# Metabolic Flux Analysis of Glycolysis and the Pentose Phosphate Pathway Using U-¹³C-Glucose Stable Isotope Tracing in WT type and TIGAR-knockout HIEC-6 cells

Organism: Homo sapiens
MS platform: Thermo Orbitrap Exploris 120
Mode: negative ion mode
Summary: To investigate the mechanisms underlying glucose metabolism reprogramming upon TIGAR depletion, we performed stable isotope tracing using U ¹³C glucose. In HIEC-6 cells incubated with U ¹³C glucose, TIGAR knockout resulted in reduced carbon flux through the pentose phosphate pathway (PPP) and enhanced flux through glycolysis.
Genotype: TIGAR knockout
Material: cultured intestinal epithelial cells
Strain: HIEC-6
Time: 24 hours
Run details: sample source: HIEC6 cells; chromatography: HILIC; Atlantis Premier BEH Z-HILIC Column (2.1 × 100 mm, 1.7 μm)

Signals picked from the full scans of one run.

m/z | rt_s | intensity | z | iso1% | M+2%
212.075 | 23 | 2.2e5 | - | - | -
559.471 | 23 | 2.1e5 | - | - | -
328.237 | 23 | 1.7e6 | - | - | -
157.024 | 23 | 1.2e6 | - | - | -
201.071 | 23 | 1.1e6 | - | - | -
869.603 | 23 | 8.5e5 | 1 | 56 | -
840.576 | 23 | 8.3e5 | 1 | 77 | -
843.587 | 23 | 6.7e5 | - | - | -
132.900 | 23 | 6.6e5 | - | - | -
277.217 | 23 | 6.3e5 | - | - | -
842.592 | 23 | 6.2e5 | - | - | -
848.621 | 23 | 5.7e5 | - | - | -
353.210 | 23 | 5.4e5 | - | - | -
852.611 | 23 | 5.1e5 | 1 | 39 | -
895.617 | 23 | 3.7e5 | - | - | -
793.571 | 23 | 1.2e6 | 1 | 45 | 17
166.051 | 23 | 9.2e5 | - | - | -
772.527 | 23 | 5.2e5 | 1 | 72 | -
893.603 | 23 | 4.4e5 | - | - | -
355.158 | 23 | 3.8e5 | - | - | -
157.123 | 23 | 3.8e5 | - | - | -
411.239 | 23 | 3.7e5 | - | - | -
795.538 | 23 | 3.5e5 | - | - | -
461.294 | 23 | 3.2e5 | - | - | -
210.158 | 23 | 2.6e5 | - | - | -
803.602 | 23 | 2.5e5 | - | - | -
255.509 | 23 | 2.1e5 | - | - | -
816.576 | 23 | 1.9e6 | 1 | 51 | -
770.534 | 23 | 1.8e6 | - | - | -
844.608 | 23 | 1.4e6 | 1 | 61 | -
370.278 | 23 | 1.4e6 | 1 | 23 | 24
791.560 | 23 | 9.4e5 | 1 | 44 | -
450.359 | 23 | 9.3e5 | 1 | 30 | -
864.576 | 23 | 8.7e5 | - | - | -
184.984 | 23 | 7.3e5 | - | - | -
200.012 | 23 | 7.0e5 | - | - | -
431.195 | 23 | 5.3e5 | - | - | -
299.202 | 23 | 4.7e5 | - | - | -
432.193 | 23 | 4.6e5 | - | - | -
796.548 | 23 | 4.1e5 | 1 | 50 | -
91.030 | 23 | 4.1e5 | - | - | -
353.200 | 23 | 4.0e5 | - | - | -
263.260 | 23 | 3.6e5 | - | - | -
804.576 | 23 | 3.6e5 | 1 | 75 | 48
187.098 | 23 | 3.6e5 | - | - | -
697.392 | 23 | 3.2e5 | - | - | -
742.539 | 23 | 2.9e5 | - | - | -
339.193 | 23 | 2.2e5 | - | - | -
266.151 | 24 | 8.9e5 | - | - | -
249.150 | 24 | 8.5e5 | - | - | -
422.327 | 24 | 5.9e5 | - | - | -
720.497 | 24 | 3.8e5 | - | - | -
193.087 | 24 | 3.6e5 | - | - | -
807.585 | 24 | 3.4e5 | - | - | -
762.508 | 24 | 3.3e5 | - | - | -
723.537 | 24 | 3.0e5 | - | - | -
364.255 | 24 | 2.4e5 | - | - | -
271.287 | 24 | 2.2e5 | - | - | -
538.411 | 24 | 2.0e5 | - | - | -
171.139 | 24 | 2.1e6 | - | - | -
818.593 | 24 | 1.8e6 | - | - | -
356.263 | 24 | 1.3e6 | 1 | 20 | -
152.035 | 24 | 1.1e6 | - | - | -
165.041 | 24 | 9.3e5 | - | - | -
748.528 | 24 | 7.4e5 | 1 | 70 | -
788.524 | 24 | 4.8e5 | - | - | -
762.529 | 24 | 4.2e5 | - | - | -
149.010 | 24 | 4.1e5 | - | - | -
208.073 | 24 | 3.7e5 | - | - | -
323.169 | 24 | 3.5e5 | - | - | -
748.549 | 24 | 3.2e5 | 1 | 53 | 49
238.072 | 24 | 3.0e5 | - | - | -
830.592 | 24 | 2.8e5 | 1 | 51 | -
720.518 | 24 | 2.6e5 | - | - | -
765.522 | 24 | 2.4e5 | - | - | -
607.138 | 24 | 2.4e5 | - | - | -
894.607 | 24 | 2.3e5 | - | - | -
342.247 | 24 | 1.7e6 | 1 | 22 | -
790.560 | 24 | 1.7e6 | - | - | -
354.247 | 24 | 1.6e6 | 1 | 22 | -
821.602 | 24 | 1.2e6 | - | - | -
746.513 | 24 | 1.1e6 | 1 | 35 | -
847.617 | 24 | 1.0e6 | - | - | -
251.202 | 24 | 8.7e5 | - | - | -
722.513 | 24 | 8.5e5 | 1 | 32 | -
771.538 | 24 | 8.1e5 | - | - | -
788.544 | 24 | 6.8e5 | 1 | 47 | 61
239.202 | 24 | 6.6e5 | 1 | 26 | -
299.026 | 24 | 5.8e5 | - | - | -
295.228 | 24 | 5.7e5 | - | - | -
794.533 | 24 | 5.2e5 | - | - | -
838.560 | 24 | 5.1e5 | 1 | 53 | -
283.111 | 24 | 4.9e5 | - | - | -
814.561 | 24 | 4.4e5 | 1 | 60 | -
664.435 | 24 | 3.5e5 | - | - | -
445.187 | 24 | 3.4e5 | - | - | -
833.602 | 24 | 3.1e5 | - | - | -
433.332 | 24 | 2.9e5 | - | - | -
871.612 | 24 | 2.8e5 | - | - | -
846.613 | 24 | 2.8e5 | - | - | -
582.284 | 24 | 2.7e5 | - | - | -
804.609 | 24 | 2.7e5 | 1 | 56 | -
823.608 | 24 | 2.7e5 | - | - | -
390.268 | 24 | 2.5e5 | - | - | -
297.244 | 24 | 1.8e6 | 1 | 19 | -
666.451 | 24 | 1.6e6 | 1 | 51 | 12
328.231 | 24 | 1.3e6 | 1 | 30 | -
690.450 | 24 | 1.1e6 | - | - | -
556.268 | 24 | 7.1e5 | 1 | 41 | -
722.534 | 24 | 6.8e5 | - | - | -
203.082 | 24 | 5.5e5 | - | - | -
791.534 | 24 | 5.1e5 | 1 | 56 | 29
766.540 | 24 | 4.1e5 | 1 | 58 | -
249.186 | 24 | 3.6e5 | - | - | -
580.268 | 24 | 3.6e5 | - | - | -
309.205 | 24 | 3.5e5 | - | - | -
226.189 | 24 | 3.3e5 | - | - | -
247.170 | 24 | 2.9e5 | - | - | -
309.153 | 24 | 2.7e5 | - | - | -
100.934 | 24 | 2.6e5 | - | - | -
319.228 | 24 | 2.5e5 | - | - | -
339.181 | 24 | 2.2e5 | - | - | -
570.284 | 24 | 2.1e5 | - | - | -
508.268 | 24 | 2.0e5 | - | - | -
225.186 | 25 | 1.2e6 | - | - | -
764.523 | 25 | 7.1e5 | - | - | -
149.061 | 25 | 5.0e5 | - | - | -
298.130 | 25 | 4.6e5 | - | - | -
774.545 | 25 | 3.1e5 | - | - | -
273.186 | 25 | 2.4e5 | - | - | -
849.624 | 25 | 2.4e5 | - | - | -
283.137 | 25 | 2.1e5 | - | - | -
714.508 | 25 | 2.1e5 | - | - | -
388.253 | 25 | 2.0e5 | - | - | -
135.045 | 25 | 2.1e6 | 1 | 8 | -
299.259 | 25 | 1.1e6 | 1 | 19 | -
239.129 | 25 | 9.3e5 | - | - | -
237.186 | 25 | 4.7e5 | - | - | -
150.002 | 25 | 4.4e5 | - | - | -
764.544 | 25 | 3.6e5 | 1 | 62 | -
365.139 | 25 | 3.4e5 | - | - | -
120.032 | 25 | 2.9e5 | - | - | -
195.139 | 25 | 1.4e6 | - | - | -
223.170 | 25 | 5.5e5 | - | - | -
144.045 | 25 | 5.4e5 | - | - | -
151.040 | 25 | 5.2e5 | - | - | -
691.454 | 25 | 4.6e5 | - | - | -
269.212 | 26 | 1.5e6 | 1 | 20 | -
211.170 | 26 | 7.0e5 | 1 | 15 | -
197.020 | 26 | 4.0e5 | - | - | -
207.139 | 26 | 2.7e5 | - | - | -
281.173 | 26 | 2.0e5 | - | - | -
734.461 | 26 | 3.9e5 | 1 | 43 | -
248.973 | 26 | 3.6e5 | - | - | -
191.181 | 26 | 2.3e5 | - | - | -
121.030 | 26 | 1.6e6 | - | - | -
708.446 | 26 | 4.8e5 | 1 | 32 | -
235.170 | 26 | 4.7e5 | - | - | -
73.029 | 26 | 3.9e5 | - | - | -
224.056 | 26 | 3.0e5 | - | - | -
255.197 | 26 | 2.4e5 | - | - | -
271.228 | 26 | 1.3e6 | 1 | 19 | -
151.076 | 26 | 2.5e5 | - | - | -
759.566 | 27 | 5.7e5 | - | - | -
225.072 | 27 | 5.1e5 | - | - | -
285.244 | 27 | 2.3e5 | - | - | -
630.341 | 27 | 8.9e5 | 1 | 39 | -
369.056 | 27 | 5.3e5 | - | - | -
197.155 | 27 | 7.0e5 | - | - | -
654.341 | 27 | 3.2e5 | 1 | 33 | -
760.569 | 27 | 2.9e5 | - | - | -
230.997 | 28 | 1.0e6 | - | - | -
761.582 | 28 | 8.6e5 | 1 | 44 | 14
277.145 | 28 | 8.6e5 | 1 | 20 | -
194.906 | 28 | 6.5e5 | - | - | -
733.550 | 28 | 3.8e5 | 1 | 42 | -
309.170 | 28 | 3.6e5 | - | - | -
84.991 | 28 | 3.6e5 | - | - | -
582.342 | 28 | 2.9e5 | 1 | 34 | -
353.049 | 28 | 1.2e6 | 1 | 25 | -
608.357 | 28 | 4.6e5 | 1 | 38 | -
241.073 | 28 | 6.5e5 | 1 | 13 | -
201.023 | 28 | 5.0e5 | - | - | -
183.139 | 28 | 4.3e5 | 1 | 14 | -
273.127 | 29 | 1.3e6 | - | - | -
236.096 | 29 | 3.0e5 | - | - | -
162.982 | 29 | 1.0e6 | - | - | -
93.009 | 29 | 3.0e5 | - | - | -
163.840 | 29 | 2.0e5 | - | - | -
165.837 | 29 | 2.0e5 | - | - | -
221.155 | 29 | 6.1e5 | 1 | 14 | -
555.293 | 29 | 3.6e5 | - | - | -
556.305 | 29 | 2.9e5 | - | - | -
227.165 | 29 | 2.6e5 | 1 | 16 | -
161.936 | 29 | 2.4e5 | - | - | -
236.105 | 30 | 1.0e6 | 1 | 16 | -
225.008 | 30 | 4.3e5 | - | - | -
557.299 | 30 | 4.2e5 | 1 | 40 | -
472.219 | 30 | 2.4e5 | - | - | -
554.289 | 30 | 1.9e6 | - | - | -
239.126 | 30 | 3.7e5 | - | - | -
273.629 | 30 | 3.5e5 | - | - | -
99.009 | 30 | 3.0e5 | - | - | -
555.283 | 30 | 9.7e5 | 1 | 45 | 17
628.198 | 30 | 8.1e5 | - | - | -
834.530 | 30 | 3.4e5 | 1 | 64 | -
98.949 | 30 | 2.3e5 | - | - | -
530.290 | 30 | 2.1e5 | - | - | -
168.989 | 30 | 9.2e5 | - | - | -
169.123 | 30 | 2.4e5 | - | - | -
414.213 | 31 | 9.1e5 | - | - | -
531.283 | 31 | 6.5e5 | 1 | 41 | 15
213.150 | 31 | 5.6e5 | 1 | 15 | -
652.198 | 31 | 4.0e5 | 1 | 41 | -
610.276 | 31 | 2.1e5 | 1 | 44 | -
160.936 | 31 | 1.8e6 | - | - | -
506.289 | 31 | 9.7e5 | 1 | 29 | 6
885.550 | 31 | 7.2e5 | - | - | -
172.040 | 31 | 2.8e5 | - | - | -
526.258 | 31 | 1.7e6 | - | - | -
269.139 | 31 | 5.4e5 | 1 | 16 | -
888.559 | 31 | 4.8e5 | 1 | 44 | -
886.545 | 31 | 9.1e5 | 1 | 44 | -
225.150 | 31 | 2.4e5 | - | - | -
883.534 | 32 | 4.5e5 | - | - | -
226.018 | 32 | 3.0e5 | - | - | -
270.208 | 32 | 2.8e5 | - | - | -
640.292 | 32 | 2.3e5 | - | - | -
203.002 | 32 | 2.3e5 | - | - | -
480.273 | 32 | 6.6e5 | 1 | 27 | -
585.388 | 32 | 3.9e5 | 1 | 28 | 16
129.056 | 32 | 3.2e5 | - | - | -
273.134 | 32 | 2.7e5 | - | - | -
136.892 | 33 | 2.0e6 | - | - | -
201.113 | 33 | 1.1e6 | - | - | -
297.134 | 33 | 1.0e6 | 1 | 14 | -
125.097 | 33 | 7.2e5 | - | - | -
199.134 | 33 | 6.8e5 | 1 | 12 | -
626.346 | 33 | 6.2e5 | 1 | 36 | -
527.261 | 33 | 5.1e5 | - | - | -
329.233 | 33 | 3.7e5 | 1 | 26 | -
558.334 | 33 | 2.2e5 | - | - | -
602.346 | 33 | 8.7e5 | 1 | 36 | -
508.341 | 33 | 7.1e5 | 1 | 24 | -
568.362 | 33 | 5.7e5 | 1 | 27 | -
555.272 | 33 | 5.5e5 | 1 | 32 | -
583.370 | 33 | 4.9e5 | 1 | 31 | -
628.362 | 33 | 4.8e5 | 1 | 36 | -
509.289 | 33 | 3.2e5 | 1 | 40 | -
563.347 | 33 | 3.2e5 | - | - | -
565.362 | 33 | 2.8e5 | - | - | -
629.201 | 33 | 2.6e5 | - | - | -
884.537 | 33 | 2.5e5 | - | - | -
566.346 | 33 | 2.3e5 | 1 | 29 | -
612.261 | 33 | 2.3e5 | 1 | 34 | -
561.293 | 33 | 2.2e5 | - | - | -
557.320 | 33 | 2.0e5 | - | - | -
557.356 | 33 | 1.4e6 | 1 | 22 | 7
552.331 | 33 | 9.7e5 | 1 | 32 | -
168.989 | 33 | 9.4e5 | - | - | -
464.315 | 33 | 8.3e5 | 1 | 22 | -
462.299 | 33 | 6.6e5 | 1 | 21 | -
506.325 | 33 | 5.4e5 | 1 | 27 | -
537.331 | 33 | 4.2e5 | 1 | 30 | -
578.346 | 33 | 4.1e5 | 1 | 30 | -
540.331 | 33 | 3.6e5 | 1 | 21 | -
604.363 | 33 | 3.5e5 | 1 | 24 | -
540.367 | 33 | 2.8e5 | 1 | 30 | -
256.192 | 33 | 2.5e5 | - | - | -
241.145 | 33 | 2.5e5 | - | - | -
197.118 | 33 | 2.3e5 | - | - | -
530.302 | 33 | 2.3e5 | 1 | 36 | 39
353.070 | 33 | 2.2e5 | - | - | -
636.350 | 33 | 2.0e5 | 1 | 31 | -
526.294 | 33 | 1.3e6 | 1 | 18 | 12
160.936 | 33 | 1.2e6 | - | - | -
498.263 | 33 | 9.8e5 | - | - | -
436.283 | 33 | 9.2e5 | 1 | 23 | -
527.288 | 33 | 7.9e5 | 1 | 19 | -
185.118 | 33 | 5.2e5 | - | - | -
401.088 | 33 | 5.1e5 | 1 | 21 | -
177.092 | 33 | 4.8e5 | - | - | -
481.304 | 33 | 4.8e5 | 1 | 17 | -
365.118 | 33 | 4.7e5 | - | - | -
187.134 | 33 | 4.6e5 | - | - | -
277.018 | 33 | 4.4e5 | - | - | -
483.320 | 33 | 4.0e5 | 1 | 18 | -
526.314 | 33 | 3.9e5 | 1 | 27 | 64
287.140 | 33 | 3.7e5 | - | - | -
483.169 | 33 | 3.7e5 | - | - | -
149.061 | 33 | 3.5e5 | - | - | -
503.288 | 33 | 3.3e5 | 1 | 27 | -
600.204 | 33 | 3.2e5 | - | - | -
624.203 | 33 | 2.7e5 | - | - | -
349.106 | 33 | 2.6e5 | - | - | -
529.303 | 33 | 2.4e5 | - | - | -
502.294 | 33 | 2.4e5 | - | - | -
329.191 | 34 | 1.8e6 | 1 | 14 | -
172.991 | 34 | 8.1e5 | - | - | -
285.126 | 34 | 6.2e5 | 1 | 16 | -
452.278 | 34 | 5.9e5 | 1 | 24 | -
134.047 | 34 | 4.5e5 | - | - | -
193.090 | 34 | 4.1e5 | - | - | -
450.263 | 34 | 2.2e5 | - | - | -
221.082 | 34 | 2.1e5 | - | - | -
444.224 | 34 | 2.1e5 | - | - | -
498.289 | 34 | 1.1e6 | 1 | 30 | -
193.097 | 34 | 2.0e5 | - | - | -
112.986 | 34 | 3.6e5 | - | - | -
380.221 | 34 | 2.7e5 | - | - | -
289.102 | 34 | 2.0e6 | 1 | 15 | 4
74.007 | 34 | 1.6e6 | - | - | -
333.092 | 34 | 9.8e5 | 1 | 17 | -
117.929 | 34 | 9.7e5 | - | - | -
171.060 | 34 | 3.9e5 | - | - | -
166.015 | 34 | 2.7e5 | - | - | -
418.069 | 35 | 4.7e5 | 1 | 18 | -
171.103 | 35 | 3.4e5 | - | - | -
415.095 | 35 | 3.3e5 | 1 | 23 | -
461.962 | 35 | 2.3e5 | - | - | -
188.039 | 35 | 6.4e5 | 1 | 10 | -
194.906 | 35 | 1.7e6 | - | - | -
112.986 | 36 | 1.3e6 | - | - | -
188.986 | 36 | 3.0e5 | - | - | -
165.837 | 37 | 5.9e5 | - | - | -
160.936 | 38 | 1.3e6 | - | - | -
117.929 | 38 | 1.2e6 | - | - | -
159.939 | 38 | 5.6e5 | - | - | -
171.049 | 38 | 3.8e5 | - | - | -
190.859 | 38 | 2.7e5 | - | - | -
141.017 | 39 | 9.0e5 | - | - | -
114.949 | 39 | 3.5e5 | - | - | -
195.906 | 39 | 4.3e5 | - | - | -
117.929 | 40 | 1.2e6 | - | - | -
165.837 | 40 | 6.7e5 | - | - | -
161.914 | 40 | 3.9e5 | - | - | -
238.913 | 41 | 5.5e5 | - | - | -
114.934 | 41 | 5.1e5 | - | - | -
154.947 | 42 | 2.5e5 | - | - | -
241.083 | 42 | 3.8e5 | - | - | -
136.892 | 42 | 1.4e6 | - | - | -
159.939 | 42 | 6.3e5 | - | - | -
118.927 | 42 | 3.2e5 | - | - | -
159.939 | 43 | 5.7e5 | - | - | -
235.974 | 44 | 1.5e6 | - | - | -
168.989 | 44 | 8.1e5 | - | - | -
209.155 | 44 | 3.7e5 | - | - | -
207.012 | 44 | 2.7e5 | 1 | 12 | -
192.049 | 45 | 4.1e5 | - | - | -
190.859 | 45 | 3.0e5 | - | - | -
129.056 | 46 | 3.2e5 | - | - | -
136.892 | 46 | 1.4e6 | - | - | -
192.049 | 46 | 4.9e5 | 1 | 16 | 7
144.866 | 47 | 4.0e5 | - | - | -
115.076 | 47 | 2.5e5 | - | - | -
194.906 | 47 | 2.0e6 | - | - | -
118.927 | 47 | 3.0e5 | - | - | -
154.947 | 47 | 2.3e5 | - | - | -
163.840 | 48 | 7.8e5 | - | - | -
285.126 | 48 | 2.4e5 | - | - | -
101.061 | 48 | 3.0e5 | - | - | -
129.056 | 49 | 1.7e6 | - | - | -
146.966 | 49 | 2.9e5 | - | - | -
146.863 | 49 | 2.5e5 | - | - | -
118.927 | 49 | 2.8e5 | - | - | -
192.856 | 49 | 2.1e5 | - | - | -
117.929 | 50 | 1.1e6 | - | - | -
144.866 | 50 | 3.9e5 | - | - | -
142.925 | 50 | 3.3e5 | - | - | -
182.046 | 50 | 2.0e5 | 1 | 10 | -
111.020 | 50 | 4.0e5 | - | - | -
168.989 | 50 | 8.6e5 | - | - | -
159.939 | 50 | 5.4e5 | - | - | -
190.859 | 51 | 3.6e5 | - | - | -
167.834 | 51 | 2.8e5 | - | - | -
146.863 | 51 | 2.8e5 | - | - | -
371.059 | 51 | 3.1e5 | - | - | -
118.927 | 51 | 2.5e5 | - | - | -
209.853 | 52 | 1.0e6 | - | - | -
157.901 | 52 | 5.8e5 | - | - | -
209.853 | 52 | 2.0e6 | 1 | 3 | 32
233.897 | 52 | 1.2e6 | 1 | 4 | 8
157.901 | 52 | 9.8e5 | - | - | -
186.847 | 52 | 8.4e5 | - | - | -
188.844 | 52 | 5.6e5 | - | - | -
213.866 | 52 | 3.2e5 | - | - | -
194.906 | 53 | 1.6e6 | - | - | -
303.939 | 53 | 4.9e5 | 1 | 8 | 9
167.873 | 53 | 2.3e5 | - | - | -
165.078 | 53 | 2.7e5 | 1 | 9 | -
117.929 | 54 | 9.9e5 | - | - | -
194.906 | 55 | 1.8e6 | - | - | -
118.927 | 55 | 2.5e5 | - | - | -
142.925 | 55 | 3.2e5 | - | - | -
73.029 | 55 | 2.9e5 | - | - | -
80.965 | 55 | 2.5e5 | - | - | -
114.934 | 55 | 4.8e5 | - | - | -
114.949 | 56 | 2.4e5 | - | - | -
159.939 | 56 | 5.2e5 | - | - | -
235.974 | 57 | 1.5e6 | - | - | -
